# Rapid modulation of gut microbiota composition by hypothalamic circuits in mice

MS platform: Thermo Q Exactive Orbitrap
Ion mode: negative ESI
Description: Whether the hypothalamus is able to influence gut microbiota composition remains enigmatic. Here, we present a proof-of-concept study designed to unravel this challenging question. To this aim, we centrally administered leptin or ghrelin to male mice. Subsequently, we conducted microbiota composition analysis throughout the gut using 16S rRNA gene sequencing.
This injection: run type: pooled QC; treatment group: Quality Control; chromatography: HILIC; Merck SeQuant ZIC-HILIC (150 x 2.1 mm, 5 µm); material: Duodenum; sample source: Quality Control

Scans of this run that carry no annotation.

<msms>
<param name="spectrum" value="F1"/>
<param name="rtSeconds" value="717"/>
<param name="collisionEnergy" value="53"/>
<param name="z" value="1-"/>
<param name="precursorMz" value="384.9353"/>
<mz>318.727 66.723 55.257 86.853 116.146 125.291 66.819 54.196</mz>
<intensity>100 100 96 85 83 80 78 64</intensity>
</msms>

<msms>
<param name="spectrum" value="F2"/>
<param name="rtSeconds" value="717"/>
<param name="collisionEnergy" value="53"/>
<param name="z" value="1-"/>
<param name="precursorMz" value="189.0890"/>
<mz>61.988 145.063 101.073 97.042 74.025 189.090 84.046 70.016 76.049 80.940</mz>
<intensity>100 53 41 37 30 22 18 12 12 12</intensity>
</msms>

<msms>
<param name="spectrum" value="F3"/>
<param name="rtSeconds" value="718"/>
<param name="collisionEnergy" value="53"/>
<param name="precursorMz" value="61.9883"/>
<mz>61.988</mz>
<intensity>100</intensity>
</msms>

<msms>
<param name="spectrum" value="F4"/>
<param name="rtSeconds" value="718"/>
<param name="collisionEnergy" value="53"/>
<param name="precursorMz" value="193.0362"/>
<mz>72.993 61.988 91.992 59.014 106.100</mz>
<intensity>100 73 59 58 51</intensity>
</msms>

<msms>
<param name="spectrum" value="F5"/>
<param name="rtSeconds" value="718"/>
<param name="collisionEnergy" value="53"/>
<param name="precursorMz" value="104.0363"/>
<mz>74.025 104.037 72.009 91.993 53.950</mz>
<intensity>100 57 46 12 6</intensity>
</msms>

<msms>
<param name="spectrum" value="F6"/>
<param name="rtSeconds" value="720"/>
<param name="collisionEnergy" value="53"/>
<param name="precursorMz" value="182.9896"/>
<mz>68.996 112.987</mz>
<intensity>100 26</intensity>
</msms>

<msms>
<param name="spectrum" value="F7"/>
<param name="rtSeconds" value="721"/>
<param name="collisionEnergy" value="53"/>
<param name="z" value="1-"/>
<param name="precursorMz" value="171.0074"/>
<mz>78.959 171.007 96.971</mz>
<intensity>100 4 3</intensity>
</msms>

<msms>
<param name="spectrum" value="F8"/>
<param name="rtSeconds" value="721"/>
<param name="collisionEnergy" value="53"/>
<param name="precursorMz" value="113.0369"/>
<mz>68.996 84.991 113.037 91.990 100.128</mz>
<intensity>100 3 2 2 2</intensity>
</msms>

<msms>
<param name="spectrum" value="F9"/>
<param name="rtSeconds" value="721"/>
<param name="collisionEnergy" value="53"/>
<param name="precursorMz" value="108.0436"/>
<mz>77.029 63.962 75.013 108.044 61.988 91.992</mz>
<intensity>100 92 82 73 37 23</intensity>
</msms>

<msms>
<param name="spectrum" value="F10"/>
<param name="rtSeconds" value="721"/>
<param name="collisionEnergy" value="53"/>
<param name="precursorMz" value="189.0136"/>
<mz>61.988 145.063 101.073 97.042 74.025 91.990 127.053 84.046 180.896 99.057 102.141 60.019</mz>
<intensity>100 84 38 32 29 18 16 15 10 9 8 7</intensity>
</msms>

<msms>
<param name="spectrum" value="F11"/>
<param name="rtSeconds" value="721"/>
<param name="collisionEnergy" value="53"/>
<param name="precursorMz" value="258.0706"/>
<mz>131.048 114.021 113.037 91.989 70.030 72.009 133.938 114.884 91.994 74.025</mz>
<intensity>100 87 84 73 63 51 51 50 50 44</intensity>
</msms>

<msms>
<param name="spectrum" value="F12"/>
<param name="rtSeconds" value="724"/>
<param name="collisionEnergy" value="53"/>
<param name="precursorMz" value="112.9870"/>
<mz>68.996 112.987 91.992 84.991 107.099</mz>
<intensity>100 3 2 2 1</intensity>
</msms>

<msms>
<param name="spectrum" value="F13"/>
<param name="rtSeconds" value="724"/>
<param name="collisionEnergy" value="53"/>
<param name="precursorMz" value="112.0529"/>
<mz>112.053 97.305 58.611 55.693</mz>
<intensity>100 2 2 2</intensity>
</msms>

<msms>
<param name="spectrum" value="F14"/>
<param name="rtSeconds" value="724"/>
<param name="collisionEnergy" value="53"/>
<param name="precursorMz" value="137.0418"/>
<mz>92.048 137.042 74.024 131.441 109.782 70.333 85.299 91.656</mz>
<intensity>100 31 22 14 14 13 13 13</intensity>
</msms>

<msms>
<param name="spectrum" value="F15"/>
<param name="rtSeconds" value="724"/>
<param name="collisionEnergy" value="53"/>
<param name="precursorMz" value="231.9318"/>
<mz>99.927 80.966 91.993 163.919 119.153 108.936 59.014</mz>
<intensity>100 19 16 15 14 14 14</intensity>
</msms>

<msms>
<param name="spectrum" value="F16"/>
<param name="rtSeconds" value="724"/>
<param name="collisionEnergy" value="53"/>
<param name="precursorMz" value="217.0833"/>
<mz>78.960 88.041 91.993 184.855 109.882 66.981</mz>
<intensity>100 53 51 31 29 26</intensity>
</msms>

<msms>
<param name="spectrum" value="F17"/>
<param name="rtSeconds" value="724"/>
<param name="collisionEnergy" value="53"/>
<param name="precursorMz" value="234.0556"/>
<mz>113.037 91.991 78.960 55.005</mz>
<intensity>100 51 40 30</intensity>
</msms>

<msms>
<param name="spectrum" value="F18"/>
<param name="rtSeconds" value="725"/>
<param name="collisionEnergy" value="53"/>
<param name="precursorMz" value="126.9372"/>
<mz>82.946 98.311 69.823 56.645 55.568 57.659 63.872</mz>
<intensity>100 39 29 29 28 28 26</intensity>
</msms>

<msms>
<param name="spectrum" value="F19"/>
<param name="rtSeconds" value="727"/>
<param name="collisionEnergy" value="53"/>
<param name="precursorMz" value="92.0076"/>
<mz>63.957 79.552 56.189 52.016</mz>
<intensity>100 84 70 70</intensity>
</msms>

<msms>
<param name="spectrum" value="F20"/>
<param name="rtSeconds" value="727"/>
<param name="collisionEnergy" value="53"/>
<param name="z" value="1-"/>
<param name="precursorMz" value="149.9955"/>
<mz>149.996 93.982 125.083 121.034</mz>
<intensity>100 81 79 78</intensity>
</msms>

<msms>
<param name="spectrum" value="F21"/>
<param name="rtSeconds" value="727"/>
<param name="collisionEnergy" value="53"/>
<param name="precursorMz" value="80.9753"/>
<mz>54.367 60.488 58.543</mz>
<intensity>100 90 84</intensity>
</msms>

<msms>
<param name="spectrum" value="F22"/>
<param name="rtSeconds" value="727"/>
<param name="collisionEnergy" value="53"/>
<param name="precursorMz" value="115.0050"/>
<mz>79.480 110.289 74.574</mz>
<intensity>100 100 97</intensity>
</msms>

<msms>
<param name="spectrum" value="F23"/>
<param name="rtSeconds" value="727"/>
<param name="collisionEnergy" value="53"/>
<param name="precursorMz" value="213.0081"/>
<mz>91.991 59.014 76.728 119.048 112.419</mz>
<intensity>100 92 39 39 38</intensity>
</msms>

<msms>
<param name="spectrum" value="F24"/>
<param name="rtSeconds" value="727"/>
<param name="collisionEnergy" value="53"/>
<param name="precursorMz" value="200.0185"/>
<mz>132.032 88.041 71.014 91.991 115.005 101.868 88.065</mz>
<intensity>100 76 45 42 33 29 27</intensity>
</msms>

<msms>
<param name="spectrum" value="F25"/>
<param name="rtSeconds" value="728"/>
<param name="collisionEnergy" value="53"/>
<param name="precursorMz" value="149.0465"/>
<mz>91.991 131.691 50.768 107.926</mz>
<intensity>100 51 45 43</intensity>
</msms>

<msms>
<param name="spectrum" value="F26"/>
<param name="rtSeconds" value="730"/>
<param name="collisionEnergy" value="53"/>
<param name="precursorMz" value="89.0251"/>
<mz>89.025 71.014 87.010 66.468 66.715 53.812 84.423 50.560</mz>
<intensity>100 2 2 1 1 1 1 1</intensity>
</msms>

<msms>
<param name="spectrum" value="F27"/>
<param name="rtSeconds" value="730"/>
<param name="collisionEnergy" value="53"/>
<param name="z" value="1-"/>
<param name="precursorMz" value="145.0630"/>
<mz>145.063 101.073 74.025 77.716</mz>
<intensity>100 60 30 22</intensity>
</msms>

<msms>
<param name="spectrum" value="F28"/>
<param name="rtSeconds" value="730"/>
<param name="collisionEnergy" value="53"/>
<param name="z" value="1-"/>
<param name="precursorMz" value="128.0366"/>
<mz>128.037 91.991 98.862 50.016 53.010</mz>
<intensity>100 17 12 10 9</intensity>
</msms>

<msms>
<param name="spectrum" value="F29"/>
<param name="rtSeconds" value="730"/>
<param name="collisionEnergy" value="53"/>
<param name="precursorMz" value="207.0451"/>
<mz>73.030 91.991 200.045 98.937</mz>
<intensity>100 79 70 56</intensity>
</msms>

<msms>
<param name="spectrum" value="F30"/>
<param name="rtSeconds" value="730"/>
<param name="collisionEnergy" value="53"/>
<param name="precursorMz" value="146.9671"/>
<mz>61.988 91.993 116.469 135.636 55.871 53.714</mz>
<intensity>100 6 4 4 3 3</intensity>
</msms>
